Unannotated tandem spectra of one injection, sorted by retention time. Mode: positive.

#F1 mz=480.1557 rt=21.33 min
462.384: 100.0
339.353: 49.7
461.480: 27.6
463.383: 25.2
240.061: 17.8
104.033: 17.1
419.444: 16.3
180.988: 11.6
184.122: 7.0
273.082: 4.3
124.965: 4.1
444.498: 3.8
421.453: 3.5
391.399: 3.5
363.335: 3.2
295.220: 2.8
437.460: 2.6
434.498: 2.2

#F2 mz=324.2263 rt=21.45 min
306.287: 100.0
265.287: 38.2
305.282: 33.5
307.279: 29.6
266.255: 18.3
254.298: 16.0
212.260: 14.5
268.274: 12.5
288.302: 11.9
226.286: 11.9
296.346: 11.3
282.296: 11.0
123.039: 10.0
240.301: 9.2
109.123: 7.5
287.357: 7.0
170.062: 6.4
281.309: 6.4

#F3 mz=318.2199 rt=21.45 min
300.291: 100.0
282.279: 68.9
135.081: 32.1
285.222: 29.9
149.059: 26.9
300.230: 25.7
135.118: 17.5
279.177: 16.0
129.895: 15.8

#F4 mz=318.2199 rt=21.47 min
301.241: 100.0
282.311: 74.1
286.301: 74.0
285.355: 69.2
276.323: 35.8
191.124: 32.1
268.256: 30.9
149.079: 24.4
205.155: 23.1
252.193: 20.1
123.129: 18.0
195.041: 17.2
95.090: 15.6
262.282: 15.5
283.301: 14.7
207.146: 14.3
151.051: 14.2
175.144: 14.1

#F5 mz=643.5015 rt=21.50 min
643.502: 100.0
531.378: 48.2
445.317: 13.2
557.441: 7.7
489.380: 3.6
475.315: 2.8
377.255: 1.7
501.380: 1.7
378.262: 1.3
628.482: 0.8
570.448: 0.5
267.021: 0.5

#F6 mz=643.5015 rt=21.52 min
531.374: 100.0
445.324: 16.5
557.466: 11.1
378.238: 5.5
475.350: 4.1
501.461: 3.7
489.423: 2.8
377.323: 1.7
625.503: 1.4
364.192: 1.3
613.651: 1.3
482.387: 1.2
582.295: 1.1
532.285: 1.0
302.301: 1.0

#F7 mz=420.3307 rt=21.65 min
266.313: 100.0
171.129: 76.5
403.357: 73.9
401.293: 1.7
267.036: 1.6

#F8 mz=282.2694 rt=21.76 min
264.256: 100.0
246.231: 46.3
265.259: 32.2
247.233: 14.1
263.301: 5.1
222.258: 4.5
166.189: 2.6
157.166: 2.5
245.176: 2.5
185.167: 2.4
171.134: 2.1
136.110: 2.1
165.121: 1.8
142.099: 1.8
164.096: 1.7
225.263: 1.7
184.113: 1.7
150.103: 1.7

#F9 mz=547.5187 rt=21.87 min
280.190: 100.0
268.180: 40.8
263.154: 17.3
245.153: 9.3
530.449: 3.0
251.177: 1.8
529.485: 1.8
233.126: 1.4
184.119: 1.1

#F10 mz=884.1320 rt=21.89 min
510.145: 100.0
340.025: 25.1
528.133: 23.8
482.203: 4.5
867.277: 4.1
797.592: 3.9
866.513: 3.8
865.343: 2.1
508.811: 1.6
492.245: 1.4
699.682: 1.1
840.571: 1.1
825.750: 1.0
532.756: 1.0
511.095: 1.0

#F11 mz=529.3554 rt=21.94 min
408.321: 100.0
121.944: 27.0
511.372: 2.5
470.381: 1.7
520.663: 1.3
469.388: 1.0

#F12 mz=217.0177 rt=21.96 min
133.026: 100.0
147.078: 96.7
119.044: 68.5
161.095: 47.8
173.114: 32.1
154.978: 27.6
198.938: 25.3
175.182: 19.2
157.070: 18.1
105.034: 12.2
131.091: 11.1
115.021: 7.7
189.131: 7.0
85.105: 6.6
127.163: 4.0
175.989: 3.5
117.025: 3.1
170.081: 2.9

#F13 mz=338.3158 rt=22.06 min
320.328: 100.0
321.337: 43.8
296.353: 36.9
240.234: 24.6
310.347: 21.6
212.182: 16.4
303.319: 16.0
268.241: 13.8
278.222: 13.7
226.154: 13.4
210.176: 11.3
223.177: 10.9
302.301: 10.8
137.017: 8.7
198.144: 7.9
195.074: 7.9
180.067: 7.4
276.916: 6.7

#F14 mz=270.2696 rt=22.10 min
252.252: 100.0
253.262: 93.8
234.231: 57.0
235.251: 49.8
233.227: 10.3
138.071: 5.6
164.100: 5.5
251.225: 5.2
129.141: 4.3
157.182: 4.1
150.164: 4.0
185.215: 3.7
124.086: 3.4
178.209: 3.3
128.172: 3.1
165.134: 3.0
153.181: 3.0
114.098: 2.9

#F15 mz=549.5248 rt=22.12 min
281.259: 100.0
282.246: 60.1
280.229: 59.5
269.240: 43.9
268.260: 25.8
270.248: 25.6
531.454: 21.1
264.331: 18.0
489.334: 8.8
263.252: 8.5
246.181: 8.2
265.270: 8.0
532.520: 7.3
444.329: 5.8
245.178: 5.5
491.406: 5.2
464.248: 4.9
247.198: 4.4

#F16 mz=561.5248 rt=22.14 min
281.265: 100.0
282.332: 54.5
280.249: 50.0
264.215: 16.9
544.542: 15.3
543.465: 14.8
263.284: 10.4
246.287: 9.2
461.333: 8.5
265.320: 7.7
526.628: 5.5
245.276: 5.4
501.553: 5.0
443.367: 4.7
247.169: 4.2
503.423: 4.0
545.451: 2.8
525.676: 2.4

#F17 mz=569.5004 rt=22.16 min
483.346: 100.0
465.425: 99.9
551.482: 77.7
552.529: 39.8
509.412: 34.2
553.465: 28.2
484.303: 21.0
302.277: 16.7
510.434: 15.8
539.296: 12.7
470.659: 12.5
511.475: 12.5
547.657: 11.9
527.347: 10.4
525.412: 9.5
526.547: 9.5
269.107: 9.2
437.474: 8.5

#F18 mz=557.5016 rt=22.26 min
540.521: 100.0
539.457: 74.4
499.463: 54.6
497.172: 44.7
487.286: 28.3
501.312: 26.4
371.312: 24.0
498.151: 23.5
483.457: 21.0
470.566: 18.9
311.336: 16.3
473.377: 14.8
459.426: 14.7
502.382: 14.3
280.232: 13.7
278.135: 13.6
363.371: 13.2
481.435: 12.3

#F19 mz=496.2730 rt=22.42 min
478.442: 100.0
479.515: 74.3
216.954: 36.1
184.079: 23.3
302.235: 23.1
283.188: 22.4
104.111: 10.9
477.466: 9.1
435.388: 7.6
436.415: 7.1
488.071: 6.7
414.289: 6.7
440.394: 4.7
268.238: 4.3
234.136: 3.5
485.264: 3.2
452.478: 3.1
309.285: 3.1

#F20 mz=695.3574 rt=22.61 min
637.409: 100.0
677.648: 42.1
610.493: 37.9
656.859: 21.7
678.599: 14.5
639.562: 13.9
658.701: 13.7
184.071: 11.7
686.261: 11.3
635.542: 11.2
638.556: 9.4
634.420: 8.2
636.710: 7.0
676.688: 6.8
679.407: 6.3
597.609: 6.1
686.982: 5.2
601.471: 5.1

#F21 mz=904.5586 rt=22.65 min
581.243: 100.0
637.306: 32.0
525.181: 21.4
393.086: 5.1
268.262: 2.3
337.025: 2.2
233.227: 2.0
844.275: 1.7
266.990: 1.6
888.411: 1.5
327.892: 1.3
314.110: 1.3
641.569: 1.3
649.300: 1.3
560.771: 1.2
239.043: 1.2
168.068: 1.2
785.252: 1.2

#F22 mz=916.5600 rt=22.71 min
581.244: 100.0
637.307: 27.9
525.181: 24.6
393.087: 6.6
337.025: 2.3
263.238: 1.8
469.120: 1.7
245.227: 1.3

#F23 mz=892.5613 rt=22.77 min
581.244: 100.0
637.307: 31.3
525.181: 20.9
256.264: 13.6
393.088: 5.8
337.025: 1.7
469.119: 1.6

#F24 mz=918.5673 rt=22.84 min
582.247: 100.0
583.250: 84.8
581.244: 41.7
639.313: 29.7
638.310: 28.6
526.185: 24.5
527.188: 16.1
525.182: 12.8
637.306: 8.1
393.088: 7.5
394.091: 5.3
337.025: 3.0
395.092: 2.4
245.226: 1.9
470.123: 1.8
338.027: 1.6
264.242: 1.6
263.239: 1.4

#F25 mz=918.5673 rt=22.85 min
639.401: 100.0
638.454: 94.8
637.465: 29.9
582.383: 6.0
583.375: 5.5
280.273: 3.9
281.287: 3.3
581.385: 2.7
282.318: 1.3
263.231: 1.1

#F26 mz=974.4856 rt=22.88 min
637.489: 100.0
656.449: 27.0
654.408: 21.4
581.378: 12.9
917.288: 10.8
916.425: 10.6
638.473: 10.2
469.502: 9.5
777.061: 7.4
677.515: 7.3
956.794: 7.0
300.347: 4.8
510.063: 4.3
901.866: 4.2
575.705: 3.8
914.048: 3.1
824.651: 2.5
640.545: 2.5

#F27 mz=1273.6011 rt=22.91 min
581.243: 100.0
525.178: 37.8
637.307: 25.6
393.092: 6.3
543.069: 6.0
952.694: 6.0
509.123: 5.8
1201.208: 5.6
281.967: 5.5
445.250: 4.7
557.656: 4.4
557.625: 4.4

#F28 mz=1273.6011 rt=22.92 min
637.395: 100.0
581.335: 42.6
525.264: 15.6
469.163: 3.0
638.308: 1.1
581.987: 1.1

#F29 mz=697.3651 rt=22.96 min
581.244: 100.0
637.307: 36.5
525.180: 20.0
659.290: 9.7
393.087: 5.4
577.516: 5.2
184.073: 3.0
612.331: 2.4
195.038: 2.1
660.306: 2.0
337.023: 2.0
298.233: 1.9
659.853: 1.8
304.689: 1.8
406.180: 1.7
582.262: 1.7
119.076: 1.6
335.712: 1.6

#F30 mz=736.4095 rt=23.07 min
100.112: 100.0

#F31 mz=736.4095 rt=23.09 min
637.459: 100.0
718.667: 50.3
184.062: 42.7
676.680: 16.4
675.888: 12.7
418.359: 12.5
694.536: 10.8
638.429: 10.7
719.615: 10.6
724.509: 10.5
705.594: 10.2
717.558: 9.9
693.131: 8.6
185.196: 8.1
661.707: 7.9
727.769: 7.8
657.891: 7.3
678.447: 6.9

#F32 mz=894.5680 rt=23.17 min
582.247: 100.0
583.249: 93.0
581.244: 37.7
639.313: 36.3
638.310: 30.1
526.184: 25.3
527.187: 16.3
256.264: 14.5
525.180: 12.5
257.268: 11.8
493.113: 9.1
637.307: 7.6
659.289: 7.0
393.088: 6.6
394.091: 5.4
258.271: 2.9
337.025: 2.3
660.291: 2.2

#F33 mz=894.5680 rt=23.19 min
639.314: 100.0
638.440: 97.7
637.488: 26.6
582.342: 4.7
583.327: 4.5
639.920: 3.1
581.338: 1.6
659.365: 1.5
256.245: 1.2

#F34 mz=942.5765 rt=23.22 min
581.244: 100.0
637.307: 29.5
525.181: 24.2
393.087: 6.9
337.024: 2.2
469.117: 2.0
289.253: 1.3

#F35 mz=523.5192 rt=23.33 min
184.074: 100.0
104.107: 33.7
506.361: 15.2
258.111: 2.1
341.303: 1.7
421.968: 1.6
292.086: 1.5
163.017: 1.4
247.221: 1.3
128.880: 1.2
515.065: 1.2
106.997: 1.2
314.332: 1.0

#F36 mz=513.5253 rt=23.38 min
257.267: 100.0
258.271: 53.5
256.264: 49.0
270.805: 5.7
466.118: 5.4
243.948: 5.4
106.959: 5.2
285.696: 5.2
218.037: 5.0
223.179: 4.8
180.121: 4.7
399.840: 4.6
292.695: 4.6
325.048: 4.5
269.041: 4.5
268.801: 4.3
93.979: 4.0

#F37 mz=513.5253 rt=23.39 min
257.246: 100.0
258.252: 54.2
256.278: 52.0
495.434: 2.5
496.556: 1.4
259.023: 1.2

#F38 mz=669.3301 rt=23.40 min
369.183: 100.0
613.270: 99.9
557.207: 54.5
669.333: 46.4
313.121: 30.5
181.027: 16.3
283.110: 11.3
245.094: 7.6
501.145: 4.1
383.199: 3.4
189.032: 3.0
227.047: 3.0
339.173: 2.9
353.189: 2.9
297.125: 1.7
327.136: 1.7
295.110: 1.5
257.058: 1.4

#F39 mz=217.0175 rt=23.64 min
157.105: 100.0
199.096: 89.7
173.120: 39.3
155.062: 39.0
198.249: 21.5
133.075: 17.4
161.147: 14.8
175.035: 10.9
114.993: 10.3
111.087: 10.1
159.168: 7.9
158.091: 5.2
149.098: 5.2
175.989: 4.2
137.089: 3.9
174.124: 3.9
136.019: 3.2
138.888: 2.8

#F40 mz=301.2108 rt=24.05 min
283.329: 100.0
271.313: 28.8
270.276: 23.2
245.224: 21.3
284.292: 16.1
135.004: 14.2
241.162: 13.2
255.319: 12.7
273.318: 8.0
189.079: 6.8
217.236: 6.7
231.189: 6.6
163.068: 6.2
205.149: 6.0
252.232: 5.7
149.086: 5.5
243.205: 5.3
171.133: 4.8

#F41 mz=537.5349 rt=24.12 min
256.264: 100.0
282.279: 22.2
281.051: 21.4
299.063: 19.7
416.036: 18.3
282.053: 17.7
300.063: 16.5
149.045: 14.2
184.075: 8.8
222.085: 7.5
246.731: 6.7
457.673: 6.4
236.850: 6.3
146.126: 6.2
150.045: 6.0
211.883: 6.0
373.249: 5.7
264.089: 5.7

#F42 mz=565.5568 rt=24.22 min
283.264: 100.0
282.285: 55.1
284.245: 54.0
266.226: 5.1
248.196: 3.8
265.233: 2.6
267.261: 2.1
547.468: 1.9
505.353: 1.3

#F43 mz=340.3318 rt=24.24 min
322.336: 100.0
312.377: 98.3
323.370: 22.0
298.333: 15.5
267.305: 15.0
280.310: 14.5
291.298: 12.5
241.178: 8.2
276.215: 7.7
305.370: 7.7
185.993: 5.7
97.122: 5.7
137.078: 5.5
140.126: 5.5
284.262: 5.3
228.192: 4.9
282.307: 4.8
277.326: 4.4

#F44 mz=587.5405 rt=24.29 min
306.360: 100.0
569.463: 70.1
570.548: 50.2
475.395: 37.9
282.260: 37.4
527.408: 20.5
529.393: 19.6
447.280: 18.8
499.417: 17.5
370.256: 14.2
305.240: 10.9
545.274: 10.9
487.516: 9.1
543.454: 9.0
513.569: 8.9
489.557: 8.4
551.296: 8.3
307.213: 8.3

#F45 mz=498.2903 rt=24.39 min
216.940: 100.0
480.455: 33.6
438.441: 12.6
304.289: 11.3
437.335: 9.8
479.479: 6.9
357.350: 6.5
481.332: 6.3
423.390: 3.7
365.417: 3.7
421.310: 3.2
424.290: 2.3
364.745: 2.2
442.396: 2.2
472.802: 2.1
413.337: 2.0
488.470: 2.0
440.418: 2.0

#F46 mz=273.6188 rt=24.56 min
217.143: 100.0
255.051: 82.8
134.981: 72.4
256.259: 54.0
231.114: 51.0
149.068: 39.2
188.988: 37.2
147.094: 37.1
239.277: 34.2
82.027: 33.3
230.134: 33.0
213.090: 31.9
214.090: 29.0
232.179: 26.2
159.064: 26.1
243.180: 25.3
199.094: 22.8
227.059: 21.5

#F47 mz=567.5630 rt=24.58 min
549.591: 100.0
284.256: 94.1
283.292: 93.2
507.472: 43.4
286.285: 26.9
426.480: 19.2
395.343: 15.2
493.500: 14.9
495.505: 14.8
550.605: 14.5
531.529: 13.7
465.496: 12.4
337.292: 10.1
268.180: 9.7
435.322: 9.2
457.262: 8.9
266.281: 8.9
523.638: 8.1

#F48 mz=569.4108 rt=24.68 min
184.072: 100.0
181.083: 94.2
375.296: 80.8
344.201: 80.4
221.763: 78.0
543.844: 77.4
121.055: 77.4
231.036: 76.1
146.842: 71.9
140.913: 69.6
218.139: 65.1

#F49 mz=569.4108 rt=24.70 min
288.264: 100.0
551.458: 40.7
428.922: 12.3
428.106: 9.7
509.384: 8.6
285.336: 5.7
550.454: 5.1
287.327: 3.2
481.459: 3.1
284.260: 3.1
552.449: 2.7
533.370: 2.6
495.146: 2.5
513.369: 2.1
411.062: 2.1
526.101: 2.1
369.245: 2.1
532.753: 2.1

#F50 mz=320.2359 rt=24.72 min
301.225: 100.0
302.218: 77.9
303.353: 33.2
260.171: 21.5
179.169: 20.6
250.307: 19.2
264.272: 17.8
165.171: 17.4
261.216: 16.3
203.130: 15.7
245.311: 14.5
292.239: 13.3
263.138: 13.0
208.125: 12.7
277.298: 12.1
151.178: 11.5
194.165: 10.6
224.154: 10.2

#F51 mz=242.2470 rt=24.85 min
224.206: 100.0
225.184: 57.2
206.179: 46.1
207.173: 30.6
157.206: 10.4
182.159: 4.0
185.239: 3.8
154.133: 3.5
223.221: 3.3
88.111: 3.1
149.146: 3.0
95.930: 2.9
184.148: 2.7
186.133: 2.5
126.139: 2.4
151.181: 2.3
128.015: 2.1
102.124: 2.1

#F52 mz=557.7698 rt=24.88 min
313.121: 100.0
371.241: 28.8
501.145: 14.0
314.121: 12.2
255.158: 10.2
399.273: 8.9
483.301: 8.4
228.223: 7.9
292.139: 7.1
173.196: 7.1
413.292: 7.0
183.022: 7.0
314.354: 6.6
315.904: 6.4
438.803: 6.1
269.141: 5.7
120.989: 5.4
136.908: 5.4

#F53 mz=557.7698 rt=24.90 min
313.132: 100.0
540.460: 90.5
539.496: 88.3
497.420: 53.1
501.150: 45.3
425.335: 40.9
371.284: 38.2
255.111: 32.4
541.417: 31.0
416.731: 28.8
311.293: 26.6
399.352: 25.7
498.416: 25.6
483.419: 25.2
417.457: 25.1
522.562: 24.6
523.562: 24.2
521.431: 20.7

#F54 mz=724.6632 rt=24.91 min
195.138: 100.0
184.073: 36.8
361.275: 32.1
387.252: 25.9
282.280: 19.3
301.756: 14.9
301.252: 9.7
302.255: 8.9
364.260: 7.7
331.192: 7.4
626.531: 6.1
91.119: 5.3
660.258: 5.2
273.940: 5.0
240.766: 4.9
627.081: 4.8
269.997: 4.8
667.085: 4.7

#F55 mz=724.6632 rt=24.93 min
583.353: 100.0
584.068: 69.9
387.240: 34.4
443.137: 18.4
364.243: 12.9
627.639: 10.2
442.186: 9.9
706.499: 9.1
724.669: 7.2
707.506: 6.7
361.339: 6.4
331.200: 5.6
282.255: 5.3
444.162: 4.8
626.695: 3.8
605.673: 3.6
666.553: 2.9
694.469: 2.1

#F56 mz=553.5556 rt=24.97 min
283.225: 100.0
271.212: 54.1
284.228: 52.7
282.210: 47.4
272.216: 33.9
270.237: 29.9
535.447: 8.4
265.241: 3.8
266.248: 3.6
248.240: 2.9
493.411: 2.9
335.211: 2.7
267.291: 2.4
303.133: 2.3
412.493: 2.2
481.473: 1.5
479.411: 1.4
536.565: 1.4

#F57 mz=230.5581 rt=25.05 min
213.112: 100.0
135.090: 66.0
212.237: 59.7
189.198: 42.4
161.127: 34.2
188.196: 30.5
109.089: 29.5
175.042: 27.1
147.141: 16.8
144.979: 16.5
145.969: 14.3
114.061: 13.5
172.215: 12.4
89.065: 9.1
149.094: 8.9
95.030: 7.9
155.102: 7.4
133.085: 7.2

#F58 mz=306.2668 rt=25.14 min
289.363: 100.0
135.116: 82.9
175.047: 73.5
165.198: 71.3
287.178: 55.4
271.251: 44.4
150.982: 37.8
165.981: 34.0
288.180: 27.9
217.178: 23.4
199.020: 21.9
136.094: 20.3
149.077: 18.9
277.935: 17.6
193.220: 14.0
220.191: 13.8
177.058: 11.7
231.942: 11.6

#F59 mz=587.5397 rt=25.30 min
531.264: 100.0
532.266: 9.1
529.419: 7.7
399.169: 6.8
128.954: 6.2
367.685: 6.2
490.348: 6.1
357.062: 5.6
546.213: 5.4
515.098: 5.4
229.075: 4.8
436.520: 4.8
172.181: 4.8

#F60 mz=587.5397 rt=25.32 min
531.370: 100.0
569.554: 45.1
530.597: 38.8
306.297: 24.4
527.509: 21.7
532.403: 21.5
570.451: 20.8
529.528: 19.9
543.482: 14.0
489.282: 13.0
446.756: 8.4
572.664: 8.1
544.379: 7.8
255.250: 7.2
393.049: 6.7
579.392: 6.5
440.382: 5.5
370.266: 5.4

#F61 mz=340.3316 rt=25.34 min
322.318: 100.0
266.299: 15.6
323.322: 13.4
304.315: 11.4
269.286: 7.9
248.259: 7.5
298.203: 6.5
186.009: 5.8
109.086: 5.8
228.074: 5.4
309.331: 5.3
152.133: 5.1
324.997: 4.9
154.015: 4.8
295.291: 4.2
208.985: 4.1
202.127: 3.8
164.168: 3.7

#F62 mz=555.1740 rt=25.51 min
537.474: 100.0
414.486: 30.9
538.404: 21.3
536.464: 15.4
284.333: 14.4
283.345: 9.5
495.477: 9.4
336.298: 7.3
372.176: 6.7
481.555: 6.6
452.364: 6.5
519.434: 6.3
370.363: 6.1
425.404: 5.8
271.309: 5.7
415.461: 5.3
494.412: 5.3
369.438: 5.3

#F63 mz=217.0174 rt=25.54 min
157.074: 100.0
173.080: 93.0
155.146: 84.1
199.110: 79.6
161.106: 34.4
132.964: 24.7
189.218: 24.5
119.120: 14.9
158.071: 13.9
183.063: 13.0
147.111: 12.6
138.980: 11.3
200.234: 8.7
110.909: 7.9
198.231: 7.3
113.993: 7.3
140.114: 6.5
55.971: 6.2

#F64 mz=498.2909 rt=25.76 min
216.936: 100.0
480.411: 31.0
481.420: 14.1
304.268: 9.8
326.281: 7.5
479.457: 4.3
438.361: 4.3
437.461: 3.6
424.434: 3.5
413.267: 3.0
462.528: 3.0
440.339: 2.8
436.511: 2.8
397.102: 2.7
357.311: 2.4
488.901: 2.3
453.343: 2.0
386.256: 1.9

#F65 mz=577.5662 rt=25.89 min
109.101: 100.0
265.252: 79.9
128.954: 72.2
95.085: 60.3
123.117: 57.5
133.086: 56.3
184.074: 55.4
517.433: 49.8
97.101: 49.7
121.102: 36.6
199.191: 35.4
503.421: 35.1
497.391: 34.6
276.038: 33.3
165.918: 31.6
398.456: 31.0
129.865: 30.3
345.972: 29.8

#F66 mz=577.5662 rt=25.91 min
296.323: 100.0
308.331: 41.7
559.562: 29.5
282.271: 26.1
560.497: 12.5
517.310: 11.4
569.082: 8.0
270.339: 7.3
291.314: 5.3
503.613: 5.0
489.466: 4.5
247.259: 4.3
492.162: 4.3
561.579: 4.0
297.120: 3.9
522.550: 3.6
519.584: 3.6
518.427: 3.0

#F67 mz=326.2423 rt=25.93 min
308.363: 100.0
309.372: 12.7
307.319: 12.4
88.058: 11.4
251.101: 5.0
123.160: 4.7
267.276: 4.1
266.299: 3.8
281.353: 3.6
163.208: 3.5
289.358: 3.2
97.122: 2.9
109.115: 2.7
209.095: 2.4
85.100: 2.3
81.104: 2.3
252.239: 2.1
200.213: 2.1

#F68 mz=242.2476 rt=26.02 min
225.137: 100.0
224.187: 61.2
182.149: 14.0
206.210: 12.5
222.783: 8.8
102.094: 8.5
197.253: 5.9
207.225: 5.4
189.189: 4.4
83.036: 4.1
225.763: 4.0
130.030: 3.9
126.039: 3.5
184.135: 3.4
149.159: 3.0
123.088: 2.7
178.163: 2.7
100.120: 2.7

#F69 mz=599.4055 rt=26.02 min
220.178: 100.0
219.175: 79.1
221.181: 36.4
449.239: 3.3
510.293: 2.9
476.396: 2.8
241.180: 2.5
350.396: 2.1
241.234: 2.1
424.425: 1.8
120.004: 1.8
489.742: 1.8

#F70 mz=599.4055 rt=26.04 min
220.093: 100.0
219.099: 85.4
221.121: 36.9
582.375: 24.4
581.353: 10.7
204.124: 3.9
525.449: 3.7
476.465: 3.6
526.411: 3.4
539.323: 2.0
541.493: 1.9
311.286: 1.8
203.150: 1.8
590.778: 1.4
563.844: 1.3
543.200: 1.3
553.409: 1.3
317.064: 1.2

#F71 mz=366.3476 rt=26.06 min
348.303: 100.0
324.392: 21.9
268.313: 19.4
240.225: 17.8
349.303: 17.3
226.152: 14.5
212.156: 14.2
296.288: 13.6
308.320: 12.6
123.104: 11.0
338.319: 10.5
330.227: 10.1
306.302: 9.2
254.277: 8.7
124.133: 8.2
170.138: 7.5
307.217: 7.5
192.173: 5.9

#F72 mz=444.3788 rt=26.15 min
311.368: 100.0
427.293: 77.4
176.975: 77.1
426.398: 70.9
384.398: 21.4
365.365: 15.2
347.290: 12.4
370.168: 6.6
407.941: 6.0
422.014: 5.8
435.274: 5.7
372.347: 5.6
409.060: 5.0
352.393: 4.7
276.210: 4.4
402.382: 4.4
388.447: 4.4
123.128: 4.1

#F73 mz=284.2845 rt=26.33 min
266.267: 100.0
248.259: 63.5
267.226: 10.2
249.232: 5.3
213.188: 3.2
164.123: 3.1
199.189: 2.8
227.210: 2.5
150.082: 2.5
185.168: 2.4
178.157: 2.3
247.283: 2.1
171.119: 2.0
149.068: 1.9
114.069: 1.9
128.073: 1.9
152.134: 1.8
184.148: 1.8

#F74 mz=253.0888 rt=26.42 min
235.231: 100.0
194.978: 98.6
210.948: 53.2
59.031: 38.7
236.234: 38.2
196.091: 32.4
193.056: 29.0
217.122: 27.6
151.123: 20.4
169.050: 15.1
137.022: 12.8
178.135: 12.1
123.109: 10.1
155.024: 9.7
179.100: 8.1
209.148: 7.5
218.155: 6.8
207.148: 6.5

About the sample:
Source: Homo sapiens
Instrument: LTQ Orbitrap Velos
Material: Calu-3 2B4 cells
Method: lipidomics, positive mode
Treatment: icMERS-CoV infection
Time: 7 hours
Data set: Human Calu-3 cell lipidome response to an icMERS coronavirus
